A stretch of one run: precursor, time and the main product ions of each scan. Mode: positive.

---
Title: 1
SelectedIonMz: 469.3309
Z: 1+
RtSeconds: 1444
mz: [120.8423, 171.0759, 249.7516, 279.0236, 296.9608, 327.3969, 329.1972, 365.3434, 381.3333, 385.3661, 387.2885, 408.7883, 411.3251, 433.4219, 441.4928, 450.1069, 451.4295, 452.4594]
intensity: [2, 2, 3, 2, 2, 1, 100, 2, 1, 3, 3, 3, 6, 6, 4, 2, 17, 7]

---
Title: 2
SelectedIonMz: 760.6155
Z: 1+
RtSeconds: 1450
mz: [184.0125, 364.2278, 365.2365, 366.2144, 367.2922, 368.3046, 369.2842, 392.2671, 393.2752, 394.2629, 395.3265, 396.3281, 397.3315, 420.3181, 421.2977, 422.2896, 619.5643, 742.5641]
intensity: [33, 31, 43, 22, 18, 35, 20, 65, 100, 55, 10, 20, 16, 15, 24, 16, 69, 50]

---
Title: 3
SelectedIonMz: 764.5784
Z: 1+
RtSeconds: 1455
mz: [307.3121, 495.4238, 496.3926, 498.4102, 617.5020, 621.6817, 622.6580, 623.7114, 640.6616, 643.8191, 644.6433, 663.4537, 665.7220, 666.6330, 721.5896, 745.6971, 746.5969, 747.6155]
intensity: [7, 19, 7, 8, 5, 11, 7, 40, 100, 12, 39, 10, 18, 76, 25, 26, 37, 7]

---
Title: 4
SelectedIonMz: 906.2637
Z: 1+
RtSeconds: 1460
mz: [149.0458, 167.0567, 221.0860, 225.0443, 239.0965, 281.0515, 285.0121, 299.0631, 341.0214, 344.9806, 355.0722, 359.0305, 400.9870, 415.0400, 419.0002, 429.0910, 444.9273, 475.0087]
intensity: [40, 19, 48, 39, 49, 21, 32, 63, 31, 11, 95, 100, 17, 15, 9, 31, 7, 9]

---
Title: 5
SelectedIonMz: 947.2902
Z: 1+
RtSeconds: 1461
mz: [243.2341, 386.2752, 553.3457, 588.6247, 635.5880, 691.6024, 801.6135, 802.7285, 803.6543, 806.8959, 862.7921, 865.6968, 886.6846, 889.4370, 910.7741, 929.7156, 932.6436, 938.3901]
intensity: [59, 56, 43, 33, 59, 89, 36, 51, 54, 82, 61, 100, 74, 59, 65, 72, 74, 98]

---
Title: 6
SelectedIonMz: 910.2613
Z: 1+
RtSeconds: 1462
mz: [267.0765, 281.0240, 283.0866, 341.0674, 342.0877, 343.0537, 344.1077, 345.0661, 355.0504, 356.0672, 357.0586, 358.0555, 359.0993, 429.0657, 430.0847, 431.1271, 432.1064, 433.0762]
intensity: [7, 11, 15, 22, 16, 29, 6, 6, 37, 28, 38, 9, 8, 37, 28, 100, 25, 27]

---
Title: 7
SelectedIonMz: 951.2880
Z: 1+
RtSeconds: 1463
mz: [650.2370, 669.8106, 747.6819, 834.5203, 863.0755, 866.7866, 869.2908, 891.6203, 892.7159, 893.7591, 895.2645, 901.6782, 908.3372, 915.9124, 923.7547, 932.8671, 933.7095]
intensity: [1, 4, 1, 5, 1, 20, 2, 7, 25, 100, 1, 3, 2, 2, 2, 5, 5]

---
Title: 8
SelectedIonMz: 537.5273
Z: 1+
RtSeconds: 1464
mz: [123.1483, 125.1140, 137.1253, 141.1205, 151.1683, 169.1797, 193.2381, 207.1912, 225.2305, 239.2877, 257.3108, 263.2938, 281.1767, 297.2534, 299.3360, 309.3747, 360.7310, 519.8290]
intensity: [7, 1, 7, 19, 4, 22, 5, 1, 33, 26, 8, 34, 100, 43, 3, 1, 1, 3]

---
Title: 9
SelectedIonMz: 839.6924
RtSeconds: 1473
mz: [146.9827, 633.6370, 634.6381, 654.6201, 655.6232, 656.6264, 778.6125, 779.6161, 780.6187, 839.6921]
intensity: [13, 2, 2, 14, 80, 50, 6, 100, 77, 22]

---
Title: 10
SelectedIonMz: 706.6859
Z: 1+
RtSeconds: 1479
mz: [91.9706, 101.0808, 160.9122, 184.0744, 242.0155, 264.2649, 303.2072, 356.3545, 362.4260, 396.3939, 413.9801, 417.9673, 425.0820, 433.1558, 453.2207, 454.2246, 580.3624, 689.4294]
intensity: [4, 4, 4, 100, 4, 4, 4, 7, 4, 4, 5, 4, 4, 4, 5, 12, 21, 4]

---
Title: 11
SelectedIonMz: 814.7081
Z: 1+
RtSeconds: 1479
mz: [124.9999, 146.9836, 169.9574, 184.0744, 185.0784, 253.2753, 264.2692, 265.2731, 266.2753, 399.2174, 472.5222, 513.8456, 521.8720, 524.1920, 597.7621, 632.9487, 664.0785, 793.1646]
intensity: [2, 2, 2, 100, 7, 5, 13, 14, 4, 2, 2, 2, 2, 2, 2, 2, 4, 2]

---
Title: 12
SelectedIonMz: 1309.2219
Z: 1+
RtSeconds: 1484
mz: [968.1747, 1055.5631, 1089.7653, 1186.8989, 1187.8524, 1218.3508, 1245.1259, 1267.0365, 1273.1843, 1291.5067]
intensity: [7, 21, 15, 26, 100, 33, 41, 9, 35, 64]

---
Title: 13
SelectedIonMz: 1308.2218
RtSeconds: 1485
mz: [639.7703, 821.3692, 972.1901, 990.8008, 1049.9421, 1186.0739, 1187.1863, 1208.3137, 1215.3702, 1216.5608, 1218.2947, 1218.9613, 1220.2793, 1241.9452, 1246.6031, 1262.3402, 1275.2850, 1290.0374]
intensity: [8, 8, 12, 13, 26, 8, 13, 8, 13, 32, 100, 18, 14, 12, 8, 17, 17, 48]

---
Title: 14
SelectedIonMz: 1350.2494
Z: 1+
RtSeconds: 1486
mz: [545.5769, 1013.9114, 1250.2645, 1291.9689, 1294.2437, 1306.1589, 1308.7611, 1332.4740]
intensity: [66, 52, 26, 71, 68, 24, 18, 100]

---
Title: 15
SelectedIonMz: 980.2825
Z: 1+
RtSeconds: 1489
mz: [91.0579, 149.0457, 167.0565, 221.0853, 225.0441, 239.0963, 281.0528, 285.0114, 299.0634, 341.0193, 344.9774, 355.0717, 359.0302, 400.9861, 415.0382, 418.9944, 429.0905, 475.0060]
intensity: [5, 66, 26, 50, 61, 56, 33, 32, 100, 30, 20, 76, 87, 8, 38, 9, 24, 8]

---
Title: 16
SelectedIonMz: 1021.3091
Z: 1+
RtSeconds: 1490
mz: [409.3104, 452.5172, 471.3828, 591.7229, 599.2460, 709.5084, 711.7642, 717.8326, 738.5039, 838.9254, 910.4733, 961.1111, 961.7545, 962.8975, 963.6692, 967.3878, 1002.6570, 1003.8069]
intensity: [16, 16, 20, 21, 14, 17, 20, 13, 15, 33, 25, 12, 100, 32, 14, 25, 20, 14]

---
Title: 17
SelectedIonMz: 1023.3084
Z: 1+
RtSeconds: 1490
mz: [281.0632, 418.3269, 489.5577, 535.4880, 727.5134, 754.1955, 767.6891, 880.6812, 893.7270, 907.6254, 920.7727, 934.7919, 963.7768, 964.7314, 980.1229, 1005.0683, 1006.0252, 1014.0378]
intensity: [46, 22, 68, 35, 35, 38, 49, 37, 20, 41, 18, 45, 100, 71, 64, 79, 17, 26]

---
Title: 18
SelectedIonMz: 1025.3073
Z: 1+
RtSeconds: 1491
mz: [610.7253, 719.9311, 768.6166, 788.5153, 802.9561, 808.7682, 850.5622, 881.5016, 906.0056, 909.8510, 912.1141, 925.5839, 933.0137, 940.6964, 957.7083, 1006.9290]
intensity: [58, 64, 51, 25, 33, 49, 33, 100, 41, 13, 35, 84, 11, 32, 33, 46]

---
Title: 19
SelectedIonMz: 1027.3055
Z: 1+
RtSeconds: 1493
mz: [90.1117, 183.0869, 184.0745, 199.9938, 215.1828, 216.9473, 323.9942, 381.1140, 444.2672, 522.3907, 533.7650, 590.0555, 614.8253, 669.3171, 705.9308]
intensity: [17, 16, 100, 17, 17, 20, 22, 19, 21, 19, 21, 22, 20, 20, 21]

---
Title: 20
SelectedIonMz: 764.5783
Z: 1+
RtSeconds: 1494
mz: [184.0036, 185.9693, 341.2211, 378.1649, 498.2820, 579.5820, 619.4933, 623.5042, 640.7988, 663.4168, 679.4508, 704.5166, 705.5458, 721.6269, 745.5967, 746.5569, 747.4468, 748.5498]
intensity: [4, 4, 4, 4, 4, 5, 3, 14, 15, 20, 6, 4, 5, 9, 37, 100, 6, 9]

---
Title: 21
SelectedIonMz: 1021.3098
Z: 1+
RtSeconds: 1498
mz: [413.4356, 443.2368, 605.8093, 767.6376, 852.7337, 857.6603, 878.5833, 883.4086, 922.8740, 936.6806, 938.8196, 939.5370, 960.7420, 961.7466, 962.6599, 977.8749, 1003.1995, 1003.9632]
intensity: [31, 33, 32, 44, 35, 88, 100, 31, 34, 36, 33, 46, 42, 91, 52, 34, 44, 64]

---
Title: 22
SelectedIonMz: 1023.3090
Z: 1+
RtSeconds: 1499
mz: [142.9387, 144.0171, 146.9826, 155.0216, 423.9607, 467.2575, 487.3205, 627.1086, 721.9916, 726.4118, 817.7137, 818.7115, 839.6945, 840.6932, 910.8882, 933.4742, 963.6860, 964.6945]
intensity: [3, 3, 100, 3, 3, 4, 3, 3, 3, 3, 24, 12, 69, 33, 3, 3, 12, 5]

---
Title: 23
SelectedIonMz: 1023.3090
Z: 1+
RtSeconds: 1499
mz: [817.7194, 839.6635, 840.6981, 963.0892, 963.7260, 964.6689]
intensity: [2, 31, 22, 15, 100, 67]

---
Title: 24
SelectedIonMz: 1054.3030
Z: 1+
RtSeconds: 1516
mz: [149.0458, 167.0565, 184.0747, 221.0858, 225.0444, 239.0964, 281.0530, 285.0120, 299.0636, 341.0196, 344.9780, 355.0721, 359.0305, 400.9877, 415.0387, 418.9971, 429.0919, 475.0106]
intensity: [50, 24, 11, 58, 55, 56, 35, 37, 100, 21, 20, 97, 74, 9, 39, 10, 17, 7]

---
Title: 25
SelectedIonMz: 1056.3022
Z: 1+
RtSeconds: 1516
mz: [149.0458, 167.0565, 221.0856, 225.0443, 239.0963, 240.0972, 281.0538, 285.0110, 299.0637, 300.0641, 301.0625, 341.0179, 355.0713, 356.0738, 357.0711, 359.0299, 361.0291, 415.0389]
intensity: [77, 35, 69, 63, 68, 19, 38, 44, 100, 22, 24, 25, 85, 34, 36, 73, 21, 25]

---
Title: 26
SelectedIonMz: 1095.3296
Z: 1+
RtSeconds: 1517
mz: [458.4902, 471.1254, 512.5264, 577.6287, 796.7491, 822.4916, 826.1000, 874.8268, 1007.1511, 1011.5032, 1023.8868, 1028.5289, 1035.1064, 1036.7867, 1077.4668, 1078.1552]
intensity: [82, 90, 11, 14, 38, 100, 38, 66, 72, 59, 31, 38, 39, 9, 26, 43]

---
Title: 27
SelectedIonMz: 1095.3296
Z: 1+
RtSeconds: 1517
mz: [358.2926, 431.3922, 490.2725, 729.6010, 757.5701, 785.7679, 815.0130, 852.1514, 877.7753, 1021.9475, 1026.5176, 1035.6779, 1036.8934, 1054.1172, 1065.5559, 1068.3856, 1075.8634, 1076.8043]
intensity: [17, 42, 18, 19, 41, 66, 19, 32, 17, 24, 20, 100, 14, 28, 22, 20, 22, 14]

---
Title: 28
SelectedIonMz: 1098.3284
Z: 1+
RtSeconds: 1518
mz: [478.2758, 543.3774, 720.0359, 868.7929, 870.2324, 895.5417, 937.0411, 949.5622, 966.0223, 1039.7437, 1040.8892, 1061.4547, 1079.0337, 1079.9497]
intensity: [84, 36, 74, 36, 48, 60, 21, 23, 18, 49, 39, 82, 100, 64]

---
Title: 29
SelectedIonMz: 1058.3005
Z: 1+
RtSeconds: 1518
mz: [266.9648, 280.9888, 281.9996, 283.0387, 340.9373, 342.0176, 342.9538, 355.0186, 356.0243, 357.0182, 358.0152, 429.1874, 430.0862, 431.0320, 503.1384, 504.1227, 505.0677, 506.1135]
intensity: [30, 62, 27, 27, 27, 20, 22, 93, 61, 100, 36, 27, 36, 48, 21, 29, 39, 20]

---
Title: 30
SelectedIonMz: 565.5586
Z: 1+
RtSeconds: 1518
mz: [113.0888, 123.0813, 127.0860, 141.1628, 155.1316, 165.1641, 169.2000, 183.0917, 197.2096, 211.1959, 239.2101, 253.1506, 257.2629, 281.2849, 291.2398, 297.2428, 309.2076, 327.3314]
intensity: [16, 8, 22, 22, 31, 7, 33, 29, 20, 12, 23, 46, 8, 18, 45, 49, 100, 6]

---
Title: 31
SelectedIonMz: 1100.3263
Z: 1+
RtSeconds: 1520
mz: [355.1114, 421.4448, 563.4358, 609.0125, 739.9114, 874.8118, 916.8507, 1016.1765, 1018.7130, 1040.5024, 1041.5707, 1042.7125, 1065.4153, 1070.3075, 1076.1083, 1077.0033, 1082.1599, 1086.7079]
intensity: [21, 10, 15, 10, 21, 41, 26, 10, 25, 24, 100, 33, 11, 17, 8, 18, 9, 10]

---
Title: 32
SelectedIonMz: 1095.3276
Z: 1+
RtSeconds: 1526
mz: [425.4605, 784.6901, 812.7348, 921.9361, 956.5643, 1008.6210, 1011.6288, 1013.5005, 1014.5841, 1035.9720, 1036.8842, 1037.7908, 1038.7340, 1074.9294, 1075.8962, 1077.8495, 1078.8976, 1079.8120]
intensity: [21, 24, 32, 21, 26, 28, 25, 30, 55, 21, 100, 57, 71, 23, 24, 62, 88, 32]

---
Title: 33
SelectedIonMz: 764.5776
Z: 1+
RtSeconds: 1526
mz: [184.0245, 488.3508, 497.5421, 507.4841, 508.4395, 592.4804, 623.5042, 640.6804, 648.5391, 663.3715, 682.5649, 704.6813, 705.6236, 734.7156, 745.4820, 746.5804, 747.6639, 748.6657]
intensity: [6, 4, 10, 6, 5, 4, 20, 5, 3, 13, 3, 10, 7, 3, 33, 100, 4, 4]

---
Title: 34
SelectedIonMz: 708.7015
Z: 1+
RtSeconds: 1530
mz: [183.9871, 352.3628, 358.4163, 434.3356, 492.5596, 495.5156, 562.5013, 581.4000, 607.4366, 632.5499, 638.1460, 648.4430, 650.6558, 652.4008, 675.7400, 676.6238, 690.5861, 691.5351]
intensity: [13, 8, 38, 7, 6, 7, 12, 9, 8, 52, 9, 43, 100, 13, 18, 11, 63, 13]

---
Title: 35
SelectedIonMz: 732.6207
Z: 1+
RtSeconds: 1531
mz: [183.9805, 373.1738, 445.1331, 463.3212, 672.6427, 674.6130, 712.8743, 713.4972, 714.7032, 715.5463]
intensity: [4, 3, 4, 9, 23, 8, 2, 3, 37, 100]

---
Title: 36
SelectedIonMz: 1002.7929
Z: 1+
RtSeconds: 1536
mz: [452.3236, 504.4839, 605.7850, 657.8127, 720.6345, 738.6860, 766.5844, 819.8661, 913.9949, 920.8416, 934.8972, 942.7418, 943.7465, 944.6511, 983.8113, 984.8239, 985.8826, 986.9023]
intensity: [14, 15, 17, 10, 17, 51, 22, 36, 12, 36, 42, 38, 11, 19, 100, 97, 45, 10]

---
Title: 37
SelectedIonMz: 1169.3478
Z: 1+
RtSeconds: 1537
mz: [265.1904, 385.4133, 705.5466, 747.2593, 886.9094, 916.3765, 1020.0357, 1026.0399, 1051.9897, 1066.0027, 1087.8845, 1096.0413, 1109.0697, 1111.0165, 1111.8606, 1113.2466, 1152.9645, 1153.7059]
intensity: [23, 19, 28, 29, 22, 24, 39, 45, 52, 26, 29, 36, 24, 56, 29, 20, 100, 27]

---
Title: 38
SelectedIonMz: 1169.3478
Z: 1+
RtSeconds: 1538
mz: [835.7532, 891.3900, 932.8396, 1024.7639, 1025.5625, 1040.6512, 1050.8479, 1084.0065, 1087.6926, 1100.8220, 1101.7306, 1108.9395, 1110.1410, 1110.9388, 1111.9467, 1112.6466, 1151.3274, 1151.9585]
intensity: [14, 14, 15, 100, 52, 16, 27, 40, 30, 29, 20, 43, 16, 36, 37, 14, 63, 44]

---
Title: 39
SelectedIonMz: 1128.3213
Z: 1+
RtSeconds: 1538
mz: [149.0458, 167.0565, 221.0856, 225.0442, 226.0451, 239.0964, 240.0973, 281.0527, 285.0113, 299.0634, 300.0639, 341.0196, 344.9783, 355.0720, 356.0724, 359.0305, 360.0310, 415.0387]
intensity: [72, 38, 81, 86, 19, 81, 19, 36, 48, 96, 32, 32, 20, 100, 43, 91, 41, 27]

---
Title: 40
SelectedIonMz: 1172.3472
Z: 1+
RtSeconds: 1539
mz: [736.3984, 823.2591, 858.8416, 887.5734, 888.3526, 919.5679, 966.7250, 1051.9083, 1055.8777, 1077.4816, 1087.6282, 1103.3673, 1104.1962, 1104.8221, 1114.9229, 1130.7214, 1153.8242, 1154.7013]
intensity: [35, 21, 23, 22, 22, 60, 23, 21, 21, 28, 28, 23, 31, 29, 30, 30, 100, 61]

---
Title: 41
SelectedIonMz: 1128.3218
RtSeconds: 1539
mz: [149.0459, 167.0565, 221.0857, 225.0443, 239.0965, 281.0526, 285.0113, 295.1061, 299.0636, 341.0195, 344.9778, 355.0721, 359.0306, 400.9873, 415.0392, 418.9977, 429.0912, 475.0081]
intensity: [39, 20, 49, 40, 50, 30, 15, 9, 75, 21, 6, 100, 63, 6, 24, 7, 38, 6]

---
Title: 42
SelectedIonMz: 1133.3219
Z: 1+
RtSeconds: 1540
mz: [266.9931, 281.0285, 282.0297, 283.0243, 340.9958, 342.9942, 343.9820, 355.0557, 356.0817, 357.0603, 358.0529, 429.0306, 430.0510, 431.0823, 432.0904, 433.1450, 505.0623, 1050.7620]
intensity: [23, 32, 23, 30, 30, 28, 23, 63, 54, 73, 35, 57, 64, 100, 62, 43, 28, 52]

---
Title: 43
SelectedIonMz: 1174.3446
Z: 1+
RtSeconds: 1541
mz: [281.2981, 355.2039, 464.3959, 599.2515, 832.3323, 837.6965, 859.7567, 862.0292, 896.6971, 899.9631, 920.6599, 1050.9363, 1097.8619, 1125.4076, 1133.3218, 1156.0492, 1156.7511, 1157.5332]
intensity: [47, 29, 22, 41, 39, 29, 40, 34, 28, 30, 64, 21, 38, 41, 25, 100, 23, 53]

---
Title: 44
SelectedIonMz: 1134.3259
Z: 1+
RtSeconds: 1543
mz: [356.9778, 359.0585, 431.0873, 432.1253, 1050.7738, 1052.8473]
intensity: [63, 61, 68, 66, 100, 74]

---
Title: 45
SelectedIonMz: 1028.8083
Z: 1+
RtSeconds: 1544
mz: [504.2681, 522.4375, 744.6376, 764.6257, 772.5864, 792.6261, 845.8220, 888.7147, 946.6591, 968.8038, 969.7349, 982.7891, 985.8804, 995.9630, 996.9180, 998.9691, 1010.2048, 1010.9433]
intensity: [36, 23, 33, 100, 14, 18, 19, 9, 29, 39, 20, 15, 11, 40, 63, 52, 12, 26]

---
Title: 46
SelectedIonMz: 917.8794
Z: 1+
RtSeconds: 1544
mz: [101.9855, 171.1138, 268.3018, 338.3076, 367.3342, 580.5805, 605.6021, 618.5977, 917.8817]
intensity: [2, 1, 5, 9, 100, 1, 44, 2, 37]

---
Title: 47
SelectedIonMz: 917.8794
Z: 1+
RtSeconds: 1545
mz: [268.3061, 338.3351, 580.6122, 605.8925, 618.6191, 899.8770]
intensity: [1, 1, 2, 100, 3, 16]

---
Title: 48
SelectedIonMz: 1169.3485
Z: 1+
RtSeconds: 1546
mz: [349.2031, 455.1309, 519.1528, 649.4462, 805.7309, 915.7132, 941.4446, 966.7445, 996.2791, 998.8849, 1023.6924, 1026.6246, 1051.8013, 1052.4763, 1064.0886, 1095.8748, 1110.6017, 1153.0405]
intensity: [22, 11, 12, 9, 16, 32, 29, 15, 18, 22, 18, 14, 12, 13, 19, 11, 100, 16]

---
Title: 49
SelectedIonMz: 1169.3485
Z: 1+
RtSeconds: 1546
mz: [560.3201, 734.5629, 870.0303, 870.6808, 993.0238, 1042.8151, 1050.9254, 1051.8540, 1068.2073, 1081.0742, 1082.4393, 1083.7695, 1087.7783, 1101.3171, 1108.6582, 1110.0245, 1138.8872, 1151.8640]
intensity: [55, 41, 22, 27, 36, 23, 32, 22, 40, 22, 22, 25, 57, 21, 77, 49, 43, 100]

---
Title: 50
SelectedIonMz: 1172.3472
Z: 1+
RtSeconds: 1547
mz: [327.1122, 667.4901, 810.6790, 832.7313, 860.5708, 865.7666, 886.2767, 889.3649, 957.9431, 1032.2860, 1045.7379, 1089.7145, 1090.6204, 1102.1401, 1111.1251, 1114.8732, 1129.7949, 1153.8859]
intensity: [59, 83, 25, 97, 33, 91, 53, 52, 39, 36, 100, 34, 48, 70, 84, 94, 75, 61]

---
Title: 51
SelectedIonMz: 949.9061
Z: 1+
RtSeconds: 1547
mz: [132.0665, 268.3019, 338.3077, 399.3608, 605.6024, 949.9091]
intensity: [2, 7, 16, 100, 75, 4]

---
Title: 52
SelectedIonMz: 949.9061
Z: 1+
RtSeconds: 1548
mz: [268.3343, 338.3470, 399.6680, 605.7038, 606.3109, 931.9480]
intensity: [3, 1, 100, 77, 38, 1]

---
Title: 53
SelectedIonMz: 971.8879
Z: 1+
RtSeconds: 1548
mz: [634.6960, 840.9918, 873.9563, 896.0476, 940.0587, 941.0325, 954.0193, 955.0631]
intensity: [3, 5, 2, 3, 100, 45, 4, 3]

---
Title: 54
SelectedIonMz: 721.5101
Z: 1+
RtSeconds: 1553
mz: [183.9797, 185.0989, 364.7488, 366.3532, 397.3248, 437.2659, 539.2818, 570.9379, 581.6871, 597.5178, 639.2569, 653.2160, 660.8269, 661.7030, 663.6169, 702.7464, 703.6407, 704.5621]
intensity: [100, 24, 16, 25, 61, 51, 22, 16, 33, 63, 31, 15, 22, 28, 89, 45, 82, 33]

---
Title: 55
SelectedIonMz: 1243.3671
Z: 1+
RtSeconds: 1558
mz: [451.2614, 457.4272, 487.3123, 896.8245, 905.5382, 922.8859, 923.8469, 938.9677, 1112.0349, 1125.8491, 1158.4119, 1161.3179, 1176.2455, 1184.0348, 1184.7755, 1224.9496, 1225.9305, 1227.0127]
intensity: [14, 13, 13, 20, 32, 20, 22, 22, 33, 14, 24, 17, 25, 19, 20, 13, 100, 79]

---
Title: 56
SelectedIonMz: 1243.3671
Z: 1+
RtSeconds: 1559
mz: [621.1631, 622.1741, 880.8284, 903.2220, 904.4276, 905.4174, 922.8082, 923.8904, 1103.7444, 1111.9780, 1125.7040, 1160.6899, 1184.1844, 1184.8936, 1200.1663, 1224.9823, 1225.9384, 1226.9369]
intensity: [7, 9, 7, 9, 25, 12, 31, 8, 8, 9, 7, 7, 12, 7, 8, 95, 100, 26]

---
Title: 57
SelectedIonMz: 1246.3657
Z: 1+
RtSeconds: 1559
mz: [744.6783, 838.7269, 886.7667, 896.6605, 897.8792, 898.7972, 905.4198, 1021.0374, 1039.8226, 1050.6028, 1080.0696, 1096.0405, 1129.0240, 1158.3049, 1188.0487, 1201.8585, 1228.1031, 1237.2970]
intensity: [35, 35, 18, 74, 33, 26, 20, 37, 30, 25, 26, 33, 24, 20, 17, 22, 100, 38]

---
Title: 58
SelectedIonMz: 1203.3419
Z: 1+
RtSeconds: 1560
mz: [149.0459, 167.0563, 221.0859, 222.0855, 225.0442, 239.0964, 281.0528, 285.0107, 299.0635, 300.0641, 341.0202, 344.9787, 355.0722, 356.0739, 359.0302, 360.0320, 415.0403, 418.9966]
intensity: [71, 37, 73, 17, 94, 66, 38, 45, 100, 29, 26, 17, 86, 28, 90, 38, 33, 14]

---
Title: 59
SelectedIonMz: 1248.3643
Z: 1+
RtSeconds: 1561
mz: [545.4733, 631.3627, 641.6004, 905.3440, 954.7070, 1095.7615, 1098.9417, 1192.0009, 1194.5564, 1202.9716, 1225.8903, 1229.9010]
intensity: [16, 100, 14, 11, 17, 27, 11, 46, 44, 14, 5, 17]

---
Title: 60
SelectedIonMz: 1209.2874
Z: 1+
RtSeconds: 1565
mz: [281.0780, 283.0878, 355.0104, 357.1292, 358.2147, 359.0261, 429.1090, 430.1542, 431.1868, 432.1681, 433.1785, 506.0869, 1209.3053]
intensity: [1, 1, 1, 1, 1, 1, 1, 1, 1, 1, 1, 1, 100]

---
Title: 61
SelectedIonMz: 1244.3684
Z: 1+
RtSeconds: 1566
mz: [604.4799, 656.5912, 838.0560, 896.5475, 922.6620, 923.7477, 961.7647, 1059.0251, 1112.6058, 1115.5902, 1123.5969, 1158.6169, 1163.7776, 1182.7887, 1184.9171, 1188.2286, 1200.7015, 1226.2789]
intensity: [11, 25, 71, 48, 13, 27, 17, 31, 42, 7, 23, 18, 25, 25, 27, 15, 55, 100]

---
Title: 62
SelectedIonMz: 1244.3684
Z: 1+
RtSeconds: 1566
mz: [347.4255, 565.5533, 575.3707, 903.5557, 904.8395, 1016.0660, 1031.9773, 1161.0435, 1176.6226, 1185.6178, 1186.7129, 1192.8519, 1195.2993, 1206.9087, 1208.8978, 1225.1199, 1226.0126, 1226.9471]
intensity: [24, 20, 24, 11, 9, 17, 36, 12, 25, 19, 18, 34, 13, 25, 33, 62, 100, 22]

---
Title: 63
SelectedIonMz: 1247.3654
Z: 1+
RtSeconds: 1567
mz: [569.3563, 789.5242, 879.6255, 902.8358, 912.0245, 917.8793, 941.1177, 945.2814, 1105.0360, 1186.6276, 1188.7262, 1230.0070]
intensity: [67, 28, 59, 36, 100, 30, 48, 50, 47, 14, 4, 84]

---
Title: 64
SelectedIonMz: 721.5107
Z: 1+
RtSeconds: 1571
mz: [184.1144, 338.3660, 364.3706, 381.3591, 397.2796, 437.3895, 464.4487, 519.5174, 581.7142, 595.2365, 597.6829, 636.3021, 639.3830, 661.3898, 662.6867, 663.5269, 702.8251, 703.7615]
intensity: [63, 18, 40, 23, 42, 23, 24, 19, 35, 90, 22, 43, 42, 35, 42, 54, 36, 100]

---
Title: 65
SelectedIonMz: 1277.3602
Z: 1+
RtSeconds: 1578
mz: [281.0848, 282.1662, 283.1761, 325.0877, 327.0271, 341.0399, 342.1060, 343.0426, 355.0925, 356.1119, 357.1584, 415.0894, 429.0716, 430.0876, 431.0643, 503.1029, 504.2091, 505.1155]
intensity: [47, 20, 16, 15, 12, 47, 14, 11, 96, 41, 26, 12, 100, 40, 28, 44, 28, 23]

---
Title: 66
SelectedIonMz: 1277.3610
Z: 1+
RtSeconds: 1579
mz: [267.0667, 281.0340, 282.1229, 296.2031, 324.9699, 325.9684, 327.0536, 341.0451, 342.1731, 355.1223, 356.1749, 429.0930, 430.1945, 503.2269, 504.0815, 1020.9550, 1242.5221, 1243.6238]
intensity: [10, 35, 13, 5, 11, 9, 13, 34, 15, 100, 26, 76, 32, 44, 23, 5, 7, 9]

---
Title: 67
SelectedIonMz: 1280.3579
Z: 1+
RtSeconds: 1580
mz: [281.1481, 281.9920, 283.1286, 326.9670, 340.9379, 342.0292, 355.0933, 356.0925, 357.0678, 358.1514, 429.1292, 430.2316, 431.1088, 432.1211, 502.9677, 504.1121, 505.0462, 506.0892]
intensity: [43, 26, 27, 25, 47, 24, 94, 49, 95, 39, 79, 100, 67, 32, 46, 42, 43, 27]

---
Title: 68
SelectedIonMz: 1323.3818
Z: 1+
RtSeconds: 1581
mz: [813.5036, 1263.2285, 1280.8240]
intensity: [66, 35, 100]

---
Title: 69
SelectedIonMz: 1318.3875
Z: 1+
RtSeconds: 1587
mz: [976.2679, 1020.3409, 1226.7068, 1231.7061, 1261.8428, 1282.9283, 1290.0291, 1301.7340, 1305.9496]
intensity: [100, 53, 55, 38, 70, 17, 27, 75, 43]

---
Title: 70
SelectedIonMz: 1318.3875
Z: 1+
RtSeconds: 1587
mz: [1012.0090, 1036.1113, 1066.4291, 1168.2252, 1221.8307, 1230.1316, 1255.2010, 1258.3574, 1259.3264, 1260.6273, 1261.2491, 1263.2249, 1269.3569, 1272.0016, 1273.1782, 1274.5283, 1279.6567, 1300.2222]
intensity: [5, 12, 8, 15, 18, 16, 26, 78, 11, 24, 11, 25, 7, 32, 47, 20, 17, 100]

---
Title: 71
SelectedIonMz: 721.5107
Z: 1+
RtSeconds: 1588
mz: [184.0679, 364.3684, 365.3629, 366.3389, 397.2821, 437.3436, 465.1606, 581.3327, 595.4506, 623.6720, 636.1463, 638.8871, 653.0446, 661.3942, 663.4935, 702.9796, 703.8488, 704.7109]
intensity: [93, 31, 34, 49, 61, 32, 28, 72, 81, 26, 40, 54, 26, 39, 59, 62, 100, 28]

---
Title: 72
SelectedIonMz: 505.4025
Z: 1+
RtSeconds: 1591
mz: [253.0805, 267.1342, 271.0789, 282.9938, 344.0787, 347.4006, 357.2043, 361.1577, 420.2446, 423.1849, 437.1295, 445.2027, 447.3003, 469.5261, 477.7136, 487.4669, 488.3677, 489.2223]
intensity: [61, 19, 16, 13, 15, 13, 18, 12, 18, 23, 15, 40, 41, 22, 14, 100, 50, 12]

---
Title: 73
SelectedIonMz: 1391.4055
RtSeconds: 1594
mz: [1063.6680, 1185.6893, 1323.2783, 1331.9077, 1333.4930, 1334.1050, 1340.8617, 1357.3822, 1362.8925, 1373.1648]
intensity: [16, 15, 39, 36, 100, 25, 47, 36, 36, 28]

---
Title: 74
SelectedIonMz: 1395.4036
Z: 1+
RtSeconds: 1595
mz: [550.6935, 1096.7864, 1233.3961, 1337.7729]
intensity: [100, 47, 77, 25]

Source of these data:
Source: Homo sapiens
MS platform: LTQ Orbitrap Velos
Material: cells
Treatment: viral protein NSP9 plasmid
Strain: HEK293T
Time: 48 h
Project: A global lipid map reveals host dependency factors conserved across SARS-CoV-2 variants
